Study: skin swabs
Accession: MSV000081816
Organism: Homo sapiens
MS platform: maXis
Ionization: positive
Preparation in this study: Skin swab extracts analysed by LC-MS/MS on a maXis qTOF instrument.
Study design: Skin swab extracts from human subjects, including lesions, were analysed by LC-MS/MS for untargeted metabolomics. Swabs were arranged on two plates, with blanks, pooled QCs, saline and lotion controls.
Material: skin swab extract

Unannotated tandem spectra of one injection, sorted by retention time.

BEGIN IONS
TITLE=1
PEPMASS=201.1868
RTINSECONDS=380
201.1839 999
183.1731 49
183.0036 85
179.0005 50
160.9571 54
159.9678 69
131.1093 54
117.0927 13
115.9802 38
103.0790 46
103.0594 56
END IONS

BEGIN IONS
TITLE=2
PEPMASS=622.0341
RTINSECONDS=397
622.0300 999
620.4465 74
619.4346 83
541.0102 36
540.0101 95
477.9716 37
393.9689 102
289.9497 38
287.9531 41
282.2853 46
269.9666 42
269.9375 55
227.9273 53
227.1258 35
215.1956 34
203.1686 36
178.1088 38
177.1107 39
END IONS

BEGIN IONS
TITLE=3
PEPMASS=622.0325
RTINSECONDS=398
622.0269 999
620.4153 98
619.4349 218
593.3657 55
539.9929 98
488.9255 58
477.9899 68
476.0053 61
472.2820 53
393.9702 68
291.9415 52
289.9402 56
282.2791 81
268.9873 52
267.9380 129
237.0757 90
167.1201 54
159.1076 59
END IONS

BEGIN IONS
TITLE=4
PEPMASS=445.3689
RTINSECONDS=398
443.3320 999
442.3805 199
427.3639 735
424.3593 157
409.3530 170
406.1902 199
381.2606 149
336.0681 180
231.0802 193
227.2018 159
217.1991 260
191.1835 417
163.1449 161
161.1335 241
116.0966 174
109.0978 180
89.0619 186
85.1025 197
END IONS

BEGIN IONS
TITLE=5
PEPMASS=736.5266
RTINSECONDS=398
736.5198 999
734.4459 61
733.4645 63
725.2497 65
721.5135 121
719.4830 110
449.2262 86
377.2075 64
349.2867 67
331.1866 62
312.6628 60
305.2485 160
287.2386 63
262.2336 58
261.2226 78
193.1297 65
133.0863 268
89.0624 101
END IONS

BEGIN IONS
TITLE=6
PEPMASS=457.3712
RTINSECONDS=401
457.3752 726
455.3515 999
439.3640 612
439.3184 265
437.3395 325
251.1263 249
249.0872 246
219.2087 406
201.1575 332
195.1461 244
189.1616 256
158.0995 289
153.0926 225
147.1131 232
147.0879 327
135.1192 222
135.0791 232
109.1037 390
END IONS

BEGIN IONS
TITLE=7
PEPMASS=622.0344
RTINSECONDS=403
622.0302 999
620.4349 83
619.4286 137
606.4109 37
558.0169 62
540.0052 106
497.9821 38
475.9939 57
468.3259 59
455.9866 46
395.9663 39
373.9944 37
273.2743 37
252.9305 37
245.9375 66
229.9234 65
147.0701 51
103.0497 48
END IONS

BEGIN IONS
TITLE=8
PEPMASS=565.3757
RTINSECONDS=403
565.3705 999
563.8690 87
563.3588 109
562.8697 39
562.4141 41
546.4052 22
527.3449 18
487.3553 42
427.3219 18
359.0321 20
283.2812 30
206.1461 24
131.1093 22
125.1349 18
121.0703 26
118.0937 27
103.0762 21
101.0972 18
END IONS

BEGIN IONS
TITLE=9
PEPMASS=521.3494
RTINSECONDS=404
521.3450 999
519.8333 155
519.3273 191
479.3534 31
444.2007 23
381.1889 28
298.3423 25
297.2370 34
283.2964 25
279.1137 25
259.2256 24
230.1088 22
199.1254 26
198.1275 24
146.1049 24
133.0865 46
90.0623 22
87.0841 27
END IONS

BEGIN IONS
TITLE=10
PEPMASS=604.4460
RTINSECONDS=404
604.4425 999
601.3895 60
588.4191 89
587.4073 330
545.4019 57
516.4111 54
479.3039 60
447.2721 56
438.7469 52
425.2842 59
416.2795 56
403.2379 86
305.2618 61
273.2266 53
254.2532 56
194.9945 57
193.0535 81
131.1119 63
END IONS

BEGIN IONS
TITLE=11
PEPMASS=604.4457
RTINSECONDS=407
604.4392 999
602.3906 82
588.4326 66
587.4150 101
546.2395 77
401.9847 63
389.7657 76
305.2497 144
261.2203 111
257.2216 61
187.1138 61
175.0952 123
173.1028 65
161.1222 62
133.0832 92
129.0947 71
125.1376 65
101.0602 61
END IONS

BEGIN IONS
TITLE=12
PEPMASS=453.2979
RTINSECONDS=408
437.2327 800
352.2050 800
351.1996 873
261.1150 483
257.2601 675
254.1436 748
233.0686 496
217.9122 496
199.1234 503
194.1004 582
178.0526 688
177.1117 999
166.0863 523
146.0928 840
133.0881 999
126.0096 688
123.1159 529
89.0632 490
END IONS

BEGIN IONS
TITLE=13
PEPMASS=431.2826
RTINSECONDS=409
431.2794 999
429.3173 193
428.7683 123
414.2804 91
397.3233 114
393.2378 115
329.6823 284
329.1790 280
281.0246 123
253.2924 87
249.1696 99
228.1277 217
177.1135 246
165.0899 106
144.0779 127
133.0883 268
130.0875 168
89.0569 170
END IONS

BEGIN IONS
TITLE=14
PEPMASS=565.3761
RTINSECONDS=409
565.3716 999
563.3798 41
563.3391 65
562.8751 41
562.3701 115
545.4020 31
465.2478 29
357.2724 25
347.1225 29
287.2680 39
250.1835 26
229.2185 84
203.1662 31
187.1318 26
185.1902 29
147.1010 46
133.0857 39
89.0622 39
END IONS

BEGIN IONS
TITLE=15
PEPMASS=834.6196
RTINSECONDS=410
834.6097 999
832.5915 140
831.5116 99
779.5488 78
635.3721 115
481.3155 69
455.2870 75
427.2052 121
313.2296 75
309.1382 81
284.0691 79
245.2266 80
237.0767 199
203.1584 84
177.1081 134
145.0905 84
134.0891 93
133.0844 174
END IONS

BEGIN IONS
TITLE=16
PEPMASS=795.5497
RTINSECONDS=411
795.5408 999
793.5287 60
777.5835 15
775.4080 16
735.5193 43
663.4483 16
622.9429 20
581.8082 17
553.3360 20
508.4030 16
507.0307 17
410.7407 18
319.2530 17
301.1804 26
296.2937 20
217.1561 19
189.0952 16
177.1081 27
END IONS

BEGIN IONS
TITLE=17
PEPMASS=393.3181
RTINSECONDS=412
393.3182 999
391.2351 161
377.3312 184
337.0905 206
335.2714 178
295.1950 242
259.2425 235
241.1949 186
213.1574 194
200.9017 166
175.1485 189
173.1335 240
149.0221 222
124.0382 240
97.1030 240
89.0647 178
87.0468 285
81.0361 298
END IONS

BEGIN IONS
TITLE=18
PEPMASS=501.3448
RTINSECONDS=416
501.3392 999
498.3867 49
453.0527 44
443.3365 71
320.1577 57
319.2217 76
319.1238 47
281.1665 59
259.2030 52
255.1039 50
254.1465 52
247.0758 59
221.1964 45
203.1787 48
172.1833 55
129.0936 44
117.0906 54
107.1446 49
END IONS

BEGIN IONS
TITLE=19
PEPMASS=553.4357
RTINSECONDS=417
551.6279 745
551.3423 116
551.0987 117
550.6238 999
524.3011 104
438.1602 103
381.2775 134
371.2249 104
298.3514 158
296.2938 525
283.1797 91
281.0401 97
261.1371 199
249.0429 94
248.9102 119
243.2310 124
145.1267 123
117.9630 127
END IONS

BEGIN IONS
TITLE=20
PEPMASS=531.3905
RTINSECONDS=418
531.3877 999
529.8142 33
529.3384 119
528.9936 31
472.2421 39
471.2363 26
469.3568 24
417.2596 22
394.1859 29
383.9533 26
361.2196 24
317.2825 20
296.2995 61
258.1734 22
177.1385 24
133.0910 37
121.1035 28
115.0820 20
END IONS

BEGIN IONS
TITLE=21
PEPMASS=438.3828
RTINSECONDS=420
435.3290 98
422.3277 95
419.3244 97
417.1862 146
416.1839 335
398.1866 284
397.1743 99
320.7520 108
295.0831 146
283.1152 119
279.2033 108
245.2259 104
239.1481 999
231.1753 95
229.2165 190
219.1745 94
191.1286 135
149.1357 96
END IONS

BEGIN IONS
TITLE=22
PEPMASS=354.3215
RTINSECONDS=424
354.3199 999
352.3593 117
350.3110 119
349.3156 99
332.3006 161
331.3130 265
314.2938 111
313.3009 159
311.1478 144
265.2306 121
262.9987 77
228.1154 168
223.1230 159
176.9603 91
113.0783 110
101.0403 90
99.0612 135
77.0034 131
END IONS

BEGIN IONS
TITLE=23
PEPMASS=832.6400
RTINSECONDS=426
832.6354 999
831.0548 61
816.6845 56
745.4837 55
570.1442 53
509.2517 74
390.1888 67
389.3224 83
353.2672 55
295.0284 50
287.2596 55
273.2306 65
264.0503 48
229.2158 125
147.1008 68
131.1106 56
115.1145 78
103.0721 57
END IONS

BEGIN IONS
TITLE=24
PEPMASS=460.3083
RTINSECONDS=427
460.3073 999
457.3669 207
457.3186 223
404.2534 233
399.2838 212
393.3137 172
387.0378 176
351.6963 301
351.2026 268
249.1734 172
233.2184 209
210.1195 193
202.2130 195
185.1460 176
181.1193 172
135.1194 230
135.0817 240
133.0907 263
END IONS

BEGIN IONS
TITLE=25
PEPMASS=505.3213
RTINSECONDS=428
503.3288 999
502.3671 186
468.3155 142
467.3584 147
427.3549 155
324.1841 125
294.1985 196
244.0209 128
243.2312 168
233.1699 152
230.1464 201
205.1404 128
177.1132 162
148.1096 206
134.0875 120
133.0878 236
101.0594 123
89.0593 125
END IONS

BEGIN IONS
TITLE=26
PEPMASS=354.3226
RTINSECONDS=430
354.3188 999
352.1360 94
332.3030 129
331.3007 619
331.2621 121
314.3040 217
313.2956 398
309.1453 112
303.8200 144
247.2061 111
228.1166 329
221.2214 180
170.1048 134
131.0914 227
127.0917 107
120.0300 121
117.0715 116
113.0808 141
END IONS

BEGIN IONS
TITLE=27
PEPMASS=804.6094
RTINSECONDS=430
804.6022 999
801.4965 73
765.5327 84
763.8696 67
710.3692 67
675.7302 90
633.3763 79
605.3223 79
603.0627 77
591.3685 120
503.2958 85
379.1754 87
265.1629 68
219.1587 68
177.1131 199
133.0861 187
113.0567 73
103.0777 67
END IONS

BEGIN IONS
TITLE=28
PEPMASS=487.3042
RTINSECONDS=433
487.2974 702
485.3263 123
449.2379 107
433.3328 108
432.2570 104
431.2410 189
416.1916 138
376.1599 129
375.1746 999
348.1755 130
319.1107 544
263.0496 618
262.1351 142
246.2029 125
183.0763 91
127.1506 100
124.0376 116
121.0939 104
END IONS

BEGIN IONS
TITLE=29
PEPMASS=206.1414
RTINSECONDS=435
206.1405 999
188.1279 170
170.1168 62
146.0625 41
113.0592 61
103.0558 47
END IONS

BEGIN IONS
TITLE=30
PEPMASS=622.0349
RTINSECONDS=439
622.0291 999
620.4075 40
619.3965 56
618.5320 48
539.9975 90
499.3236 25
476.0012 28
458.0190 28
341.2932 25
289.9409 78
267.9377 28
228.1310 28
227.9247 30
215.2020 38
195.0759 26
177.1137 32
135.1194 28
126.1407 28
END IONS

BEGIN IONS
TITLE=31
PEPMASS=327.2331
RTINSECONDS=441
327.2320 999
325.2677 172
325.2257 69
263.2403 143
246.1331 93
242.0468 119
234.1072 126
171.1337 195
165.1674 183
141.1222 93
END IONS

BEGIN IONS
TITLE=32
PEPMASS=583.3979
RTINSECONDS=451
581.3715 764
580.8637 426
580.3797 583
553.3434 318
540.9955 282
520.0916 372
456.7603 402
444.9572 392
382.2148 278
287.1657 365
273.2288 546
257.2198 332
229.2054 999
205.0852 292
193.1424 282
150.1076 365
147.1015 604
125.1374 332
END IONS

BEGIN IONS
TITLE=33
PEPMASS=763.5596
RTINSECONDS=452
763.5511 999
761.5587 16
759.5761 14
678.4510 15
560.8964 17
507.2805 15
483.4035 14
483.3836 15
461.2931 14
445.2384 16
368.7203 14
323.2277 20
229.2144 14
222.1118 18
205.1446 14
177.1115 21
147.1045 15
117.0940 26
END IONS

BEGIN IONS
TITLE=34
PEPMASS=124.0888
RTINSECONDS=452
124.1126 161
124.0864 999
123.9679 90
123.1160 99
123.0897 108
END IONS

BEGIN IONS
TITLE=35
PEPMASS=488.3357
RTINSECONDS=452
488.3336 999
486.3523 92
485.3392 91
479.8439 93
470.4902 121
452.3307 105
445.2834 105
443.2568 92
257.2295 113
249.1671 124
204.1222 110
203.1816 91
163.1285 95
161.1182 114
134.0928 92
132.0739 111
103.0832 90
99.0829 129
END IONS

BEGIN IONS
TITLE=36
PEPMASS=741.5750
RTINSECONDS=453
739.0016 292
717.4348 277
665.4203 349
324.2081 295
286.0886 277
285.8387 370
284.2661 421
283.2633 999
263.1888 451
247.2042 421
243.2350 541
237.0904 313
233.1741 316
229.2211 472
173.1675 340
161.1258 698
131.1085 271
108.0863 277
END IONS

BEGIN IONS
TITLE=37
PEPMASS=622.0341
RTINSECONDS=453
622.0291 999
619.5481 128
601.5385 40
558.0124 36
540.0149 58
478.0037 26
455.9861 62
393.9666 31
373.3132 29
331.9654 26
331.2907 26
319.1621 25
269.9402 37
267.9428 28
248.9810 34
186.9657 36
128.1665 24
117.0932 24
END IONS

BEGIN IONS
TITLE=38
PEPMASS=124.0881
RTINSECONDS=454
124.0884 999
81.0734 159
END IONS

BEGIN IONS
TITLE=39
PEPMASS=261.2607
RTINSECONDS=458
261.2616 999
205.1945 317
179.1753 267
165.1616 176
164.1864 28
163.1455 164
137.1352 176
135.1145 335
123.1210 138
111.1168 378
109.1006 256
95.0887 192
84.0907 237
80.9472 131
END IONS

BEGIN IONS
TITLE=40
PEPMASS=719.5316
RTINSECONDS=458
719.5244 999
717.8210 43
717.5220 28
717.4696 29
716.5341 30
699.8203 62
689.0972 25
413.2312 34
397.3279 28
286.0804 27
273.2451 58
267.1928 26
265.1596 35
259.2179 28
243.1855 40
228.1175 25
161.1209 31
131.1078 26
END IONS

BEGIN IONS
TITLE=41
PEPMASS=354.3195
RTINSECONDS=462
354.3178 999
336.3157 48
333.2991 38
332.3015 95
331.3538 42
331.3006 577
314.2929 34
313.2901 197
312.0789 43
295.2934 36
285.2522 40
267.2499 42
154.1100 50
147.0854 35
113.0778 36
111.1161 33
89.0444 53
75.0276 41
END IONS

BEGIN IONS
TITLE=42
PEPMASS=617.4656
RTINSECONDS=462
617.4636 999
615.4443 55
613.3795 29
602.6025 41
601.5425 100
601.4027 29
561.2493 39
504.0474 33
469.3406 29
426.3212 29
374.3160 38
373.3177 45
355.2983 30
316.2078 28
296.0222 35
272.0476 37
271.2203 28
133.0830 34
END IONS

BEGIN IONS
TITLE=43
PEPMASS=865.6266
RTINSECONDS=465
865.6234 999
863.6183 235
862.6682 89
766.4707 82
747.4930 78
744.5034 66
729.4995 69
661.2601 68
661.0508 111
534.3199 75
499.0738 73
490.6559 88
441.2719 68
341.2247 77
311.2769 86
298.2104 126
228.1158 130
143.0994 122
END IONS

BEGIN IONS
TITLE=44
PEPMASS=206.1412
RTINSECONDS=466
206.1388 999
188.1281 72
187.0836 20
171.1198 27
170.1153 105
162.0987 14
111.0675 25
102.0544 36
95.0502 32
76.0809 22
END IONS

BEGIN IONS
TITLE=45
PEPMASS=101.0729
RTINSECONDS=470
101.0723 999
100.1132 248
END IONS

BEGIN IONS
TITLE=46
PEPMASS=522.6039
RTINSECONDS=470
520.5901 999
508.4284 279
504.9267 264
495.3463 294
484.3789 238
482.8619 406
464.7996 248
329.1847 248
314.8953 254
312.9347 507
300.0490 360
299.3637 426
299.3419 335
298.3434 370
286.0845 248
270.3116 558
226.0492 259
101.0603 446
END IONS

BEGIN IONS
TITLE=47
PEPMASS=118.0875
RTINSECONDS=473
118.0857 999
79.0171 52
END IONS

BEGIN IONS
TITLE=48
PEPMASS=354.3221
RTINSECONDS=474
354.3172 999
332.3035 108
331.3017 432
314.2955 37
313.2924 34
295.2770 34
270.2309 35
253.2342 33
217.1181 38
169.1574 36
131.0867 55
129.0705 65
117.0728 35
113.1042 32
113.0781 74
111.0596 42
109.0991 39
89.0468 36
END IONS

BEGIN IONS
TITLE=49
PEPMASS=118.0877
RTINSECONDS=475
118.0873 999
108.7294 47
101.5501 56
END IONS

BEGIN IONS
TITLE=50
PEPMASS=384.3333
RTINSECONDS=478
384.3313 999
382.3328 198
374.2061 195
367.1187 215
366.2329 222
338.3871 291
329.3256 185
324.2029 233
304.8007 86
268.1013 181
228.1262 294
196.8669 202
187.9086 62
135.1186 287
121.1158 68
END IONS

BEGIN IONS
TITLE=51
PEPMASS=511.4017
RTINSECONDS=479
511.4009 319
509.5789 226
508.7041 145
508.5728 285
377.2990 141
319.2641 350
301.2467 170
262.2232 202
261.2225 999
261.1900 184
258.9811 163
256.8194 200
188.1169 137
185.1900 156
176.1354 137
138.0533 139
135.1013 170
125.1327 156
END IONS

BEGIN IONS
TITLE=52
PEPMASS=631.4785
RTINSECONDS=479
631.4714 999
629.4216 49
621.4268 13
616.0992 21
587.0580 29
548.3152 24
531.3356 19
479.3295 23
451.9945 33
441.0749 16
390.2215 27
310.2270 19
299.0968 22
299.0461 17
286.2696 24
243.2260 25
198.8602 38
126.1411 30
END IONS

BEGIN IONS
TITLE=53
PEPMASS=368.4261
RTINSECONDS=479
351.2828 492
334.2978 425
298.2146 93
275.2732 445
269.2276 88
229.1155 383
228.1209 999
196.8590 254
111.1153 176
END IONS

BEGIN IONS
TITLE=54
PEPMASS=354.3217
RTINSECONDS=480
354.3175 999
337.3131 23
336.3083 32
332.3074 165
331.3027 579
314.2942 63
313.2920 170
296.2999 28
295.2807 80
268.1247 24
155.1037 23
154.1037 34
147.0853 37
140.0912 24
99.0621 89
95.0169 29
89.0459 35
85.0516 24
END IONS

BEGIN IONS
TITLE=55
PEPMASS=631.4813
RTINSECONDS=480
631.4719 999
628.4001 107
599.3850 50
573.0215 42
551.4286 49
543.2849 58
515.7566 68
503.2793 62
451.2004 41
381.2562 51
375.1950 56
259.2474 44
253.1701 50
229.2148 42
225.8849 42
215.1960 51
159.1375 68
145.1206 63
END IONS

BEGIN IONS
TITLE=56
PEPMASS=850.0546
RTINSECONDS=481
850.0593 540
847.5467 261
808.9761 305
807.9999 999
795.6652 193
721.5005 147
700.5717 187
653.8414 147
609.9371 149
533.3046 149
425.3313 178
392.1108 187
374.7409 143
363.9967 160
248.9617 215
228.1208 331
214.9931 193
198.8630 156
END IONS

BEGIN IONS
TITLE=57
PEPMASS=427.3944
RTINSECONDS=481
424.4790 907
409.3844 999
385.2212 747
286.0747 686
273.2233 807
228.1271 968
221.2238 605
215.1884 928
207.1778 666
200.9959 907
193.1987 907
191.1897 817
161.1326 827
149.1362 988
149.0473 968
145.1008 827
109.0941 928
95.0855 756
END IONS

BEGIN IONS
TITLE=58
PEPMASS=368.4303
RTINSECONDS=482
356.0709 999
330.3199 570
327.3285 158
228.1155 684
165.0201 526
130.0499 158
101.0547 403
END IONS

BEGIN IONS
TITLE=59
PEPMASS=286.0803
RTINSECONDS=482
284.2914 122
267.1769 265
228.1274 999
127.1447 342
112.1249 391
109.1026 224
END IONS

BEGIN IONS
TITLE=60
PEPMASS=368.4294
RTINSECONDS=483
366.3560 309
340.1564 183
326.2076 394
324.3251 380
256.1249 387
254.8208 422
239.8462 394
228.1181 999
193.8068 127
99.0797 661
97.9937 127
END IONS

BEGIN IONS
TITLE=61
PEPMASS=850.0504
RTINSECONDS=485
847.5435 328
846.8970 200
815.7733 306
808.9897 215
808.0038 999
786.4811 169
727.5013 187
695.9682 169
620.1848 200
548.3389 169
499.2733 178
402.2989 228
380.8541 181
347.2477 209
228.0482 200
223.0662 250
161.1169 178
122.9190 172
END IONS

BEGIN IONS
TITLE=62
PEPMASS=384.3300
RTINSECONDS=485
384.3263 999
382.3200 166
366.2965 174
351.4239 145
349.2876 97
341.3133 152
259.9284 97
168.0713 45
END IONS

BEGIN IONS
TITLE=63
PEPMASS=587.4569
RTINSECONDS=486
587.4489 999
585.4963 97
453.3434 127
433.2809 63
431.2778 132
427.2726 75
421.7758 76
403.3484 64
371.2519 75
357.2051 62
323.2799 98
296.9151 87
269.0869 71
256.8211 73
243.2262 80
229.2138 61
228.1225 165
215.0707 65
END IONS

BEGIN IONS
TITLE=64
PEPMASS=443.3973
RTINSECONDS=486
441.3487 622
425.3759 562
408.3722 595
407.3557 999
405.2838 616
365.3148 595
269.2270 562
235.1972 437
231.2083 827
206.1691 476
191.1745 589
177.1683 583
175.1535 695
162.1421 721
149.1300 483
133.1002 556
127.1117 417
110.1027 867
END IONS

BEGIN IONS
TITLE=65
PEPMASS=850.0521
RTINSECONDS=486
850.0504 205
848.4807 125
845.5554 178
810.0176 160
809.0216 292
807.9975 999
783.5192 121
705.5342 140
691.0151 132
675.9519 147
485.0046 125
484.3324 147
468.1940 149
372.0985 118
323.1141 123
289.2156 143
233.1788 216
117.0906 169
END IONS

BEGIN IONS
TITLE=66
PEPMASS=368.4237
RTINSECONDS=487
368.4204 999
328.1825 29
229.1186 39
228.1161 186
225.1644 117
209.0159 29
196.8600 41
END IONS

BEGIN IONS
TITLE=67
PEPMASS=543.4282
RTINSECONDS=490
543.4229 999
541.3718 86
539.8880 89
501.3962 58
475.3620 49
433.0969 55
387.2645 51
369.8286 49
318.1081 64
305.2714 64
304.0958 49
303.0341 74
301.7209 60
294.1906 53
277.9992 63
254.8188 64
229.2245 77
117.0436 88
END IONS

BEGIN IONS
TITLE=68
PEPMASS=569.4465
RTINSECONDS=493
569.4548 418
567.6234 543
566.6271 999
470.1181 129
339.7856 163
329.0085 145
320.2686 222
319.2583 753
311.3288 152
261.2160 418
228.1009 142
163.1084 156
135.0794 289
127.1486 172
118.0930 149
117.0956 124
117.0158 160
107.0490 174
END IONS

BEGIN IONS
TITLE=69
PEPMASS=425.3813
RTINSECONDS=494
407.3663 439
390.3821 475
382.3331 418
378.2328 461
360.2099 383
347.3337 546
339.3066 375
298.3441 454
245.1818 525
232.2146 361
231.1636 390
228.1187 652
205.1595 999
190.0547 560
181.0441 525
163.1127 631
162.9688 709
90.9778 638
END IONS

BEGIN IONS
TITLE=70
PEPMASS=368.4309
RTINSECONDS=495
368.4275 999
366.3816 76
355.0683 145
331.7472 29
323.0648 60
295.0573 113
267.2246 85
251.1064 74
244.0504 91
237.0734 130
228.1672 163
228.1231 299
219.0449 17
133.0987 32
END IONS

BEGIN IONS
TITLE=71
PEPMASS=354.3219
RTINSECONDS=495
354.3191 999
338.1258 27
333.3099 28
332.3067 191
331.3001 597
314.2995 29
313.2975 198
296.2824 57
293.2657 27
184.1675 28
178.1666 28
147.0855 53
132.0875 42
125.1249 29
111.1175 28
102.0470 30
101.0448 61
83.0862 28
END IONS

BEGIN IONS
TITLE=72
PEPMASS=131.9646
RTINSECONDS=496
121.9660 999
109.5202 202
END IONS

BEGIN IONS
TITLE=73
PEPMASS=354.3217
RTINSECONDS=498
354.3193 999
333.3182 47
332.3085 146
331.3028 342
314.2931 103
313.2917 56
247.1701 46
191.1699 51
166.1565 40
161.1356 40
147.0877 40
140.0896 39
130.0801 48
113.0815 72
111.1189 48
111.0632 85
101.0398 47
98.0516 48
END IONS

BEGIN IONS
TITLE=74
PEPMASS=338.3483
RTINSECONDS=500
338.3434 999
321.3134 334
299.2881 114
297.8358 135
282.8220 230
277.1925 137
272.8780 72
205.1977 215
184.8811 104
157.0733 34
149.1319 116
135.1186 160
126.1294 103
97.0701 99
80.9477 182
END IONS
